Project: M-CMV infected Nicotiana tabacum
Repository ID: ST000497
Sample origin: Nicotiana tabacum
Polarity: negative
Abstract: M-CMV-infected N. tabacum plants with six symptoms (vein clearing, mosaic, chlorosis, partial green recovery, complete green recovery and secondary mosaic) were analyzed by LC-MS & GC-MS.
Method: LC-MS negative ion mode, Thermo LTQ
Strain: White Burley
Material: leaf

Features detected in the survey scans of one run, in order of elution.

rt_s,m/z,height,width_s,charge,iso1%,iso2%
336,687.7,3.7e3,9,1,55,-
336,963.6,2.5e3,4,-,-,-
336,895.5,2.2e3,2,-,-,-
336,464.7,2.1e3,4,-,-,-
336,506.4,2.1e3,3,-,-,-
336,449.5,1.6e3,10,-,-,-
336,891.1,1.5e3,3,-,-,-
336,838.6,3.3e3,13,-,-,-
336,923.4,3.2e3,5,-,-,-
336,878.6,2.4e3,5,-,-,-
336,813.6,2.4e3,11,-,-,-
336,885.5,2.2e3,3,-,-,-
336,886.8,5.6e3,9,-,-,-
336,640.6,5.3e3,2,-,-,-
336,857.8,5.1e3,3,-,-,-
336,591.5,4.4e3,3,-,-,-
336,641.6,4.3e3,3,1,46,-
336,869.7,3.9e3,11,-,-,-
336,412.7,2.7e3,2,-,-,-
336,906.0,2.4e3,3,-,-,-
336,667.5,2.4e3,3,-,-,-
336,730.8,1.8e3,7,-,-,-
336,949.6,1.6e3,4,-,-,-
336,565.6,1.4e3,6,-,-,-
337,606.7,4.8e3,11,-,-,-
337,682.7,3.9e3,3,-,-,-
337,632.9,3.9e3,11,-,-,-
337,353.1,3.7e3,8,-,-,-
337,794.7,2.9e3,6,-,-,-
337,869.4,2.9e3,5,-,-,-
337,563.6,2.9e3,2,-,-,-
337,596.5,2.1e3,3,-,-,-
337,867.3,1.9e3,3,-,-,-
337,955.7,5.2e3,5,-,-,-
337,860.2,5.1e3,6,-,-,-
337,327.4,4.4e3,6,-,-,-
337,943.4,3.8e3,14,-,-,-
337,588.6,3.8e3,4,1,28,-
337,746.8,3.7e3,2,-,-,-
337,789.0,3.5e3,6,-,-,-
337,889.4,2.9e3,19,-,-,-
337,407.5,2.9e3,4,-,-,-
337,585.6,2.2e3,6,-,-,-
337,689.7,1.3e3,5,-,-,-
337,465.5,1.2e3,3,-,-,-
338,826.7,5.2e3,4,-,-,-
338,742.9,3.9e3,5,-,-,-
338,300.5,3.4e3,6,-,-,-
338,851.6,2.4e3,10,1,62,-
338,737.4,2.4e3,4,-,-,-
338,781.8,2.2e3,3,-,-,-
338,698.5,2.2e3,3,-,-,-
338,881.7,2.1e3,8,-,-,-
338,229.1,1.8e3,4,-,-,-
338,708.5,1.8e3,3,-,-,-
338,891.7,1.6e3,6,-,-,-
338,899.0,1.5e3,6,-,-,-
338,703.7,1.3e3,8,-,-,-
338,727.6,5.0e3,5,-,-,-
338,698.8,2.5e3,6,-,-,-
338,90.1,1.7e3,6,-,-,-
338,629.5,1.2e3,5,-,-,-
339,539.6,4.1e3,4,1,53,-
339,861.5,3.8e3,7,-,-,-
339,463.5,2.8e3,3,-,-,-
339,507.5,2.0e3,6,-,-,-
339,520.6,1.8e3,9,-,-,-
339,890.5,1.5e3,5,-,-,-
339,985.8,1.5e3,2,-,-,-
339,321.3,1.4e3,3,-,-,-
339,182.1,1.1e3,3,-,-,-
339,740.7,5.0e3,8,-,-,-
339,717.1,4.1e3,2,-,-,-
339,307.4,3.8e3,3,-,-,-
339,521.4,3.6e3,2,-,-,-
339,388.8,3.1e3,7,-,-,-
339,263.4,3.1e3,3,-,-,-
339,970.6,2.8e3,3,-,-,-
339,768.6,2.0e3,2,-,-,-
339,467.6,1.7e3,7,-,-,-
339,104.0,1.7e3,9,-,-,-
339,168.2,1.4e3,2,-,-,-
339,571.6,1.2e3,7,-,-,-
339,800.7,1.1e3,5,-,-,-
339,780.4,3.5e3,16,-,-,-
339,651.5,3.3e3,3,1,52,-
339,600.7,1.9e3,5,-,-,-
339,536.4,1.8e3,4,-,-,-
339,312.6,1.8e3,5,-,-,-
339,584.6,1.4e3,3,-,-,-
340,295.5,5.2e3,6,-,-,-
340,291.3,3.1e3,5,-,-,-
340,541.5,2.6e3,6,-,-,-
340,801.7,2.3e3,5,-,-,-
340,280.5,2.0e3,5,-,-,-
340,592.6,1.9e3,3,-,-,-
340,983.8,1.9e3,5,-,-,-
340,619.0,1.9e3,4,-,-,-
340,862.7,1.6e3,4,-,-,-
340,807.8,1.4e3,5,-,-,-
340,462.5,1.4e3,6,-,-,-
340,174.1,1.3e3,6,-,-,-
340,460.6,4.7e3,22,-,-,-
340,554.7,4.2e3,3,-,-,-
340,553.6,4.1e3,2,-,-,-
340,921.5,3.8e3,4,1,73,-
340,329.1,3.7e3,2,-,-,-
340,956.4,2.7e3,5,-,-,-
340,609.7,2.6e3,13,-,-,-
340,814.5,2.5e3,13,-,-,-
340,918.9,1.8e3,4,-,-,-
340,425.3,1.0e3,4,-,-,-
341,314.6,5.1e3,3,-,-,-
341,998.7,3.9e3,3,-,-,-
341,409.5,3.8e3,6,-,-,-
341,543.6,3.2e3,2,-,-,-
341,223.2,2.8e3,6,-,-,-
341,481.5,1.8e3,8,-,-,-
341,867.6,1.3e3,3,-,-,-
341,85.0,1.1e3,4,-,-,-
341,815.9,5.6e3,10,-,-,-
341,379.1,5.3e3,2,-,-,-
341,535.2,4.2e3,3,-,-,-
341,682.5,4.2e3,4,-,-,-
341,679.6,4.2e3,5,-,-,-
341,944.7,3.2e3,3,-,-,-
341,538.6,2.8e3,18,-,-,-
341,583.5,2.3e3,3,-,-,-
341,643.6,2.2e3,8,-,-,-
341,579.6,1.9e3,5,-,-,-
341,608.7,1.8e3,7,-,-,-
341,313.6,1.7e3,4,-,-,-
341,582.6,1.7e3,4,-,-,-
341,802.8,1.5e3,5,-,-,-
341,169.1,1.4e3,6,-,-,-
341,893.9,1.4e3,3,-,-,-
341,912.6,1.2e3,5,-,-,-
342,647.8,5.6e3,12,-,-,-
342,555.6,5.0e3,3,1,47,-
342,809.5,4.5e3,4,-,-,-
342,814.8,3.1e3,6,-,-,-
342,848.4,2.6e3,7,-,-,-
342,702.8,2.6e3,7,-,-,-
342,98.0,1.8e3,6,-,-,-
342,434.6,1.8e3,15,-,-,-
342,547.6,1.6e3,2,-,-,-
342,393.3,1.6e3,4,-,-,-
342,890.3,1.6e3,5,-,-,-
342,551.3,1.5e3,4,-,-,-
342,754.8,1.5e3,2,-,-,-
342,973.5,1.2e3,4,-,-,-
342,934.8,1.1e3,4,-,-,-
342,420.6,3.0e3,12,-,-,-
342,611.7,2.1e3,4,-,-,-
342,794.5,1.8e3,4,-,-,-
342,621.0,1.5e3,3,-,-,-
342,397.0,5.6e3,2,-,-,-
342,415.4,4.4e3,2,-,-,-
342,922.9,4.3e3,3,-,-,-
342,793.9,4.0e3,5,-,-,-
342,795.5,3.8e3,9,-,-,-
342,883.6,2.4e3,4,-,-,-
342,951.6,1.8e3,8,-,-,-
342,231.2,1.3e3,3,-,-,-
342,148.1,1.1e3,3,-,-,-
342,249.3,1.1e3,2,-,-,-
342,622.6,9.3e2,2,-,-,-
343,681.8,3.4e3,7,-,-,-
343,836.6,3.1e3,8,-,-,-
343,870.7,2.5e3,6,-,-,-
343,927.4,2.4e3,3,-,-,-
343,264.3,2.3e3,4,-,-,-
343,141.1,1.5e3,2,-,-,-
343,972.6,1.4e3,2,-,-,-
343,549.4,1.4e3,3,-,-,-
343,961.9,1.3e3,4,-,-,-
343,705.7,3.6e3,5,-,-,-
343,649.8,3.4e3,4,-,-,-
343,742.7,2.2e3,8,-,-,-
343,952.5,2.0e3,8,-,-,-
343,610.5,2.0e3,7,-,-,-
343,787.8,1.9e3,6,-,-,-
343,442.7,1.9e3,2,-,-,-
343,807.4,1.9e3,3,-,-,-
343,301.4,1.5e3,3,-,-,-
344,805.1,3.7e3,3,-,-,-
344,860.0,2.4e3,3,-,-,-
344,673.9,2.2e3,3,-,-,-
344,110.9,1.8e3,3,-,-,-
344,662.9,4.1e3,11,-,-,-
344,878.1,4.1e3,2,-,-,-
344,983.7,3.0e3,4,-,-,-
344,516.4,3.0e3,2,-,-,-
344,505.6,2.1e3,9,-,-,-
344,384.6,2.1e3,4,-,-,-
344,965.9,1.8e3,2,-,-,-
344,545.5,1.7e3,3,-,-,-
344,932.9,1.7e3,4,-,-,-
344,438.5,1.1e3,5,-,-,-
344,138.1,5.2e3,45,-,-,-
344,696.9,4.6e3,3,-,-,-
344,685.3,3.9e3,2,-,-,-
344,387.4,3.1e3,2,-,-,-
344,727.6,2.3e3,11,-,-,-
344,871.5,2.3e3,7,-,-,-
344,933.3,2.0e3,4,-,-,-
344,886.1,1.8e3,4,-,-,-
344,944.3,1.7e3,5,-,-,-
344,308.6,1.4e3,4,-,-,-
344,797.9,1.3e3,5,-,-,-
344,201.3,1.3e3,5,-,-,-
345,233.3,4.1e3,5,-,-,-
345,693.6,3.7e3,6,-,-,-
345,699.3,2.8e3,2,-,-,-
345,388.6,2.5e3,2,-,-,-
345,796.4,2.1e3,9,-,-,-
345,935.3,1.6e3,5,-,-,-
345,377.5,1.4e3,4,-,-,-
345,826.7,8.7e2,2,-,-,-
345,602.4,4.4e3,3,1,57,-
345,601.5,3.3e3,3,-,-,-
345,694.7,3.1e3,7,-,-,-
345,869.8,2.6e3,3,-,-,-
345,891.6,2.5e3,3,-,-,-
345,648.8,2.4e3,15,-,-,-
345,125.0,2.2e3,5,-,-,-
345,413.4,1.8e3,6,-,-,-
345,116.1,1.2e3,3,-,-,-
346,731.7,5.0e3,15,-,-,-
346,836.3,4.7e3,4,-,-,-
346,794.8,3.4e3,3,-,-,-
346,581.3,3.3e3,3,-,-,-
346,539.6,3.2e3,3,-,-,-
346,841.6,3.1e3,10,-,-,-
346,686.8,2.9e3,3,-,-,-
346,425.5,2.4e3,9,-,-,-
346,683.0,2.1e3,7,-,-,-
346,170.2,1.7e3,12,-,-,-
346,189.2,1.6e3,7,-,-,-
346,887.9,4.7e3,7,1,83,-
346,842.7,4.0e3,3,-,-,-
346,106.2,2.4e3,5,-,-,-
346,243.3,2.2e3,8,-,-,-
346,851.7,2.1e3,5,-,-,-
346,94.1,1.7e3,131,-,-,-
346,439.5,1.5e3,7,-,-,-
346,706.7,1.4e3,7,-,-,-
346,200.2,1.1e3,8,-,-,-
347,600.4,4.2e3,3,-,-,-
347,724.5,2.3e3,3,-,-,-
347,596.6,2.1e3,11,-,-,-
347,881.3,2.1e3,2,-,-,-
347,981.8,1.5e3,2,-,-,-
347,997.3,1.5e3,4,-,-,-
347,732.8,3.9e3,21,-,-,-
347,994.0,3.3e3,4,-,-,-
347,795.6,2.5e3,4,-,-,-
347,901.7,2.5e3,6,-,-,-
347,771.4,1.7e3,5,-,-,-
347,270.5,1.4e3,5,-,-,-
347,599.4,5.2e3,5,-,-,-
347,707.5,4.1e3,2,-,-,-
347,411.8,3.6e3,7,-,-,-
347,857.5,3.2e3,5,-,-,-
347,813.7,2.2e3,5,-,-,-
347,545.5,1.9e3,4,-,-,-
347,390.2,1.5e3,4,-,-,-
347,756.5,1.3e3,3,-,-,-
348,876.7,4.5e3,9,-,-,-
348,351.3,3.9e3,7,-,-,-
348,926.2,3.4e3,5,1,68,-
348,739.7,2.9e3,9,-,-,-
348,314.4,2.9e3,5,-,-,-
348,753.7,2.5e3,4,-,-,-
348,280.5,2.4e3,4,-,-,-
348,449.6,1.9e3,14,-,-,-
348,852.7,1.8e3,15,-,-,-
348,905.8,1.6e3,5,-,-,-
348,844.6,1.4e3,5,-,-,-
348,234.4,9.9e2,4,-,-,-
348,731.8,5.2e3,4,-,-,-
348,859.5,5.2e3,8,-,-,-
348,752.6,3.2e3,5,-,-,-
348,633.6,2.9e3,4,-,-,-
348,632.8,2.7e3,9,-,-,-
348,840.6,2.6e3,5,-,-,-
348,424.6,2.6e3,6,-,-,-
348,814.7,2.1e3,3,-,-,-
348,478.5,1.5e3,6,-,-,-
348,862.8,1.5e3,4,-,-,-
348,201.2,1.4e3,11,-,-,-
348,435.5,1.4e3,3,-,-,-
349,406.6,4.6e3,13,-,-,-
349,793.6,4.5e3,7,-,-,-
349,708.8,4.0e3,7,-,-,-
349,652.8,3.6e3,9,-,-,-
349,677.6,3.2e3,3,-,-,-
349,657.6,2.6e3,10,-,-,-
349,88.1,2.5e3,8,-,-,-
349,635.4,2.2e3,2,-,-,-
349,205.3,2.0e3,4,-,-,-
349,370.7,2.0e3,4,-,-,-
349,868.7,1.9e3,4,-,-,-
349,354.3,1.7e3,4,-,-,-
349,967.8,1.7e3,4,-,-,-
349,704.5,1.6e3,2,-,-,-
349,413.1,1.4e3,4,-,-,-
349,963.6,1.4e3,2,-,-,-
349,215.2,9.4e2,7,-,-,-
349,823.7,5.3e3,6,-,-,-
349,353.3,4.0e3,9,-,-,-
349,427.7,4.0e3,3,-,-,-
349,553.5,3.7e3,5,-,-,-
349,372.8,3.3e3,3,-,-,-
349,734.7,3.2e3,4,-,-,-
349,349.5,3.2e3,4,-,-,-
349,226.5,2.5e3,4,-,-,-
349,85.0,1.6e3,23,-,-,-
349,299.4,1.6e3,15,-,-,-
349,978.5,1.4e3,7,-,-,-
349,197.1,1.2e3,5,-,-,-
350,863.2,5.0e3,6,1,57,-
350,419.5,4.6e3,3,-,-,-
350,846.9,4.3e3,10,-,-,-
350,702.4,4.0e3,3,-,-,-
350,889.3,3.2e3,3,-,-,-
350,860.7,3.1e3,5,-,-,-
350,768.6,2.5e3,11,-,-,-
350,343.4,2.5e3,5,-,-,-
350,329.1,4.9e3,3,-,-,-
350,788.7,4.9e3,6,-,-,-
350,448.6,4.7e3,23,-,-,-
350,690.4,4.7e3,4,1,41,-
350,863.5,4.6e3,7,1,62,-
350,393.3,4.5e3,3,-,-,-
350,742.2,3.9e3,3,-,-,-
350,959.4,3.0e3,4,-,-,-
350,787.1,2.5e3,4,-,-,-
350,825.6,2.4e3,9,-,-,-
350,650.1,2.3e3,6,-,-,-
350,462.5,1.8e3,6,-,-,-
350,770.8,1.7e3,7,-,-,-
350,267.4,1.7e3,3,-,-,-
350,491.5,1.6e3,5,-,-,-
351,802.9,5.3e3,4,-,-,-
351,395.5,4.7e3,5,-,-,-
351,369.5,4.6e3,4,-,-,-
351,845.6,4.3e3,12,-,-,-
351,701.6,4.1e3,6,-,-,-
351,828.7,4.0e3,4,-,-,-
351,341.5,4.0e3,3,-,-,-
351,917.4,3.5e3,3,1,55,-
351,476.6,2.9e3,8,-,-,-
351,827.7,2.8e3,4,-,-,-
351,479.5,2.5e3,4,-,-,-
351,441.1,2.3e3,6,-,-,-
351,387.2,2.2e3,4,-,-,-
351,972.7,2.0e3,6,-,-,-
351,550.9,1.9e3,3,-,-,-
351,465.5,1.8e3,7,-,-,-
351,361.5,1.6e3,11,-,-,-
351,957.2,1.5e3,4,-,-,-
351,294.4,1.5e3,17,-,-,-
351,396.9,5.5e3,9,-,-,-
351,167.1,5.3e3,5,-,-,-
351,712.0,4.7e3,3,-,-,-
351,858.4,2.9e3,3,-,-,-
351,919.5,2.7e3,3,-,-,-
351,706.8,1.9e3,3,-,-,-
351,391.3,1.8e3,11,-,-,-
351,455.3,1.8e3,2,-,-,-
351,966.8,1.3e3,5,-,-,-
351,783.6,4.9e3,6,1,58,-
351,767.3,4.2e3,5,-,-,-
351,599.5,3.9e3,2,-,-,-
351,595.5,3.2e3,6,-,-,-
351,844.7,2.7e3,3,-,-,-
351,801.5,2.5e3,3,-,-,-
351,438.6,2.1e3,3,-,-,-
352,803.6,5.1e3,6,1,48,-
352,381.6,4.0e3,4,-,-,-
352,339.5,3.8e3,16,-,-,-
352,943.6,3.7e3,22,-,-,-
352,327.5,3.6e3,3,-,-,-
352,353.8,3.0e3,4,-,-,-
352,676.5,2.8e3,4,-,-,-
352,693.2,2.6e3,5,-,-,-
352,849.3,2.5e3,4,-,-,-
352,520.6,2.2e3,6,-,-,-
352,217.2,1.9e3,1,-,-,-
352,382.7,1.9e3,5,-,-,-
352,190.3,1.9e3,12,-,-,-
352,685.0,1.8e3,3,-,-,-
352,907.5,1.7e3,6,-,-,-
352,116.1,1.6e3,5,-,-,-
352,536.5,1.2e3,3,-,-,-
352,250.3,1.2e3,4,-,-,-
352,880.4,1.0e3,3,-,-,-
352,679.7,4.4e3,10,-,-,-
352,936.8,4.2e3,4,-,-,-
